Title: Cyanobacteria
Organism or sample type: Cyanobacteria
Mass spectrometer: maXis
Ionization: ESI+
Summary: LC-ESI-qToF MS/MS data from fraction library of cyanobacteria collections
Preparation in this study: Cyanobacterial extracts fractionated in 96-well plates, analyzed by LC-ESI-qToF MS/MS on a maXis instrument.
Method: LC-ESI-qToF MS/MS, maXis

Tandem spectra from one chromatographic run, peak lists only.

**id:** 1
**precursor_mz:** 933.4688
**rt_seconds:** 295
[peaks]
m/z 478.233 intensidad 1.00
m/z 479.237 intensidad 0.27
m/z 479.313 intensidad 0.03
m/z 480.231 intensidad 0.23
m/z 481.232 intensidad 0.09
m/z 482.240 intensidad 0.02

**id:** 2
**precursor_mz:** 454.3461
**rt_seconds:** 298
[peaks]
m/z 109.066 intensidad 0.04
m/z 137.063 intensidad 0.05
m/z 154.040 intensidad 0.06
m/z 165.052 intensidad 0.07
m/z 190.051 intensidad 0.04
m/z 200.046 intensidad 0.10
m/z 220.050 intensidad 0.04
m/z 254.073 intensidad 0.04
m/z 319.935 intensidad 0.05
m/z 351.285 intensidad 0.08
m/z 366.191 intensidad 0.05
m/z 367.281 intensidad 0.14
m/z 367.356 intensidad 0.05
m/z 368.289 intensidad 0.11
m/z 369.291 intensidad 0.06
m/z 389.996 intensidad 0.04
m/z 391.184 intensidad 0.04
m/z 406.214 intensidad 0.05
m/z 424.224 intensidad 0.45
m/z 425.228 intensidad 0.12
m/z 426.221 intensidad 0.14
m/z 454.349 intensidad 1.00

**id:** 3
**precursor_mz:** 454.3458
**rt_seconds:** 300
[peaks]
m/z 143.161 intensidad 0.05
m/z 151.976 intensidad 0.05
m/z 235.218 intensidad 0.05
m/z 284.127 intensidad 0.05
m/z 351.288 intensidad 0.14
m/z 352.295 intensidad 0.09
m/z 352.752 intensidad 0.04
m/z 367.279 intensidad 0.37
m/z 368.284 intensidad 0.06
m/z 389.871 intensidad 0.05
m/z 392.153 intensidad 0.05
m/z 401.000 intensidad 0.04
m/z 414.486 intensidad 0.05
m/z 424.228 intensidad 0.12
m/z 426.221 intensidad 0.06
m/z 427.237 intensidad 0.04
m/z 436.502 intensidad 0.05
m/z 446.181 intensidad 0.05
m/z 446.219 intensidad 0.04
m/z 451.217 intensidad 0.04
m/z 452.099 intensidad 0.04
m/z 454.350 intensidad 1.00

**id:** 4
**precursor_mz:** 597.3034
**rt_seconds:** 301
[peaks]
m/z 266.050 intensidad 0.06
m/z 288.117 intensidad 0.06
m/z 366.724 intensidad 0.06
m/z 395.930 intensidad 0.07
m/z 398.171 intensidad 0.06
m/z 423.711 intensidad 0.06
m/z 433.240 intensidad 0.06
m/z 459.147 intensidad 0.06
m/z 492.251 intensidad 0.09
m/z 493.270 intensidad 0.08
m/z 494.256 intensidad 0.06
m/z 507.256 intensidad 0.08
m/z 509.223 intensidad 0.06
m/z 510.255 intensidad 0.11
m/z 512.325 intensidad 0.06
m/z 539.508 intensidad 0.06
m/z 542.901 intensidad 0.06
m/z 569.286 intensidad 0.09
m/z 579.290 intensidad 0.07
m/z 595.247 intensidad 0.09
m/z 595.351 intensidad 0.07
m/z 597.306 intensidad 1.00

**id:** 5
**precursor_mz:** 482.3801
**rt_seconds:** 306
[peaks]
m/z 182.038 intensidad 0.07
m/z 232.925 intensidad 0.09
m/z 237.151 intensidad 0.08
m/z 242.901 intensidad 0.08
m/z 288.918 intensidad 0.09
m/z 308.295 intensidad 0.15
m/z 353.326 intensidad 0.07
m/z 364.270 intensidad 0.07
m/z 369.057 intensidad 0.07
m/z 371.171 intensidad 0.07
m/z 395.879 intensidad 0.07
m/z 395.962 intensidad 0.07
m/z 398.242 intensidad 0.09
m/z 420.897 intensidad 0.09
m/z 431.398 intensidad 0.08
m/z 441.293 intensidad 0.19
m/z 443.140 intensidad 0.11
m/z 457.238 intensidad 0.08
m/z 465.235 intensidad 0.08
m/z 465.824 intensidad 0.08
m/z 479.296 intensidad 0.07
m/z 482.382 intensidad 1.00

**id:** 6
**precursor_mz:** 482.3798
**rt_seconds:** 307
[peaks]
m/z 133.098 intensidad 0.05
m/z 141.092 intensidad 0.07
m/z 177.109 intensidad 0.06
m/z 209.965 intensidad 0.05
m/z 224.957 intensidad 0.06
m/z 282.275 intensidad 0.08
m/z 328.670 intensidad 0.06
m/z 337.043 intensidad 0.06
m/z 347.203 intensidad 0.05
m/z 365.304 intensidad 0.05
m/z 366.008 intensidad 0.08
m/z 401.111 intensidad 0.05
m/z 407.249 intensidad 0.06
m/z 414.264 intensidad 0.06
m/z 415.650 intensidad 0.06
m/z 416.036 intensidad 0.05
m/z 452.797 intensidad 0.05
m/z 454.192 intensidad 0.11
m/z 463.006 intensidad 0.05
m/z 479.223 intensidad 0.09
m/z 480.221 intensidad 0.21
m/z 482.384 intensidad 1.00

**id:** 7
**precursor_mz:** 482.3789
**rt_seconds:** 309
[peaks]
m/z 158.918 intensidad 0.08
m/z 162.113 intensidad 0.08
m/z 200.006 intensidad 0.06
m/z 201.055 intensidad 0.08
m/z 203.944 intensidad 0.06
m/z 260.104 intensidad 0.07
m/z 267.097 intensidad 0.08
m/z 276.808 intensidad 0.06
m/z 278.951 intensidad 0.06
m/z 281.981 intensidad 0.06
m/z 282.286 intensidad 0.07
m/z 296.196 intensidad 0.06
m/z 297.139 intensidad 0.06
m/z 312.113 intensidad 0.07
m/z 355.226 intensidad 0.07
m/z 368.041 intensidad 0.08
m/z 370.148 intensidad 0.06
m/z 427.291 intensidad 0.10
m/z 439.142 intensidad 0.07
m/z 455.355 intensidad 0.06
m/z 479.279 intensidad 0.06
m/z 482.383 intensidad 1.00

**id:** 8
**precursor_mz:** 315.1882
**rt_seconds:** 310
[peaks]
m/z 97.104 intensidad 0.07
m/z 105.069 intensidad 0.07
m/z 199.059 intensidad 0.06
m/z 247.198 intensidad 0.06
m/z 248.185 intensidad 0.05
m/z 251.213 intensidad 0.06
m/z 256.136 intensidad 0.06
m/z 273.099 intensidad 0.06
m/z 313.241 intensidad 0.04
m/z 315.190 intensidad 1.00

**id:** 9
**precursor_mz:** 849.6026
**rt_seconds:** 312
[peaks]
m/z 153.022 intensidad 0.10
m/z 171.032 intensidad 0.04
m/z 176.980 intensidad 0.04
m/z 230.996 intensidad 0.03
m/z 285.088 intensidad 0.04
m/z 291.163 intensidad 0.07
m/z 309.173 intensidad 0.48
m/z 310.175 intensidad 0.05
m/z 315.191 intensidad 0.08
m/z 327.183 intensidad 0.17
m/z 328.189 intensidad 0.05
m/z 353.261 intensidad 0.11
m/z 367.266 intensidad 0.03
m/z 481.298 intensidad 0.03
m/z 491.204 intensidad 0.03
m/z 579.278 intensidad 0.11
m/z 579.393 intensidad 1.00
m/z 580.272 intensidad 0.07
m/z 580.397 intensidad 0.34
m/z 580.478 intensidad 0.03
m/z 581.398 intensidad 0.08
m/z 797.412 intensidad 0.03

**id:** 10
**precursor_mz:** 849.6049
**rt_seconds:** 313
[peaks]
m/z 108.058 intensidad 0.03
m/z 153.025 intensidad 0.04
m/z 208.086 intensidad 0.03
m/z 291.162 intensidad 0.11
m/z 309.175 intensidad 0.56
m/z 309.218 intensidad 0.03
m/z 310.175 intensidad 0.19
m/z 313.172 intensidad 0.05
m/z 315.189 intensidad 0.13
m/z 327.185 intensidad 0.21
m/z 328.190 intensidad 0.05
m/z 345.197 intensidad 0.04
m/z 353.267 intensidad 0.04
m/z 377.161 intensidad 0.03
m/z 481.272 intensidad 0.03
m/z 579.279 intensidad 0.11
m/z 579.394 intensidad 1.00
m/z 580.279 intensidad 0.03
m/z 580.393 intensidad 0.27
m/z 581.277 intensidad 0.04
m/z 581.395 intensidad 0.14
m/z 847.515 intensidad 0.03

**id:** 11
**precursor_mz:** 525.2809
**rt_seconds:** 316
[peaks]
m/z 126.097 intensidad 0.04
m/z 226.192 intensidad 0.05
m/z 258.278 intensidad 0.04
m/z 263.114 intensidad 0.05
m/z 337.091 intensidad 0.04
m/z 393.209 intensidad 0.05
m/z 421.167 intensidad 0.05
m/z 422.254 intensidad 0.05
m/z 435.254 intensidad 0.14
m/z 436.253 intensidad 0.07
m/z 438.245 intensidad 0.08
m/z 452.247 intensidad 0.11
m/z 453.264 intensidad 0.05
m/z 463.274 intensidad 0.07
m/z 477.271 intensidad 0.07
m/z 495.272 intensidad 0.07
m/z 496.267 intensidad 0.06
m/z 507.279 intensidad 0.12
m/z 508.276 intensidad 0.08
m/z 522.389 intensidad 0.05
m/z 523.317 intensidad 0.08
m/z 525.286 intensidad 1.00

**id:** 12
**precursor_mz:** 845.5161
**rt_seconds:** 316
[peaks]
m/z 148.087 intensidad 0.04
m/z 252.211 intensidad 0.04
m/z 275.165 intensidad 0.04
m/z 277.212 intensidad 0.04
m/z 306.046 intensidad 0.03
m/z 315.190 intensidad 0.06
m/z 351.160 intensidad 0.04
m/z 459.032 intensidad 0.04
m/z 467.230 intensidad 0.04
m/z 551.936 intensidad 0.04
m/z 562.379 intensidad 0.05
m/z 579.382 intensidad 0.04
m/z 601.098 intensidad 0.05
m/z 615.312 intensidad 0.03
m/z 633.094 intensidad 0.05
m/z 645.811 intensidad 0.04
m/z 686.610 intensidad 0.05
m/z 765.562 intensidad 0.04
m/z 769.935 intensidad 0.04
m/z 828.119 intensidad 0.05
m/z 841.628 intensidad 0.04
m/z 845.524 intensidad 1.00
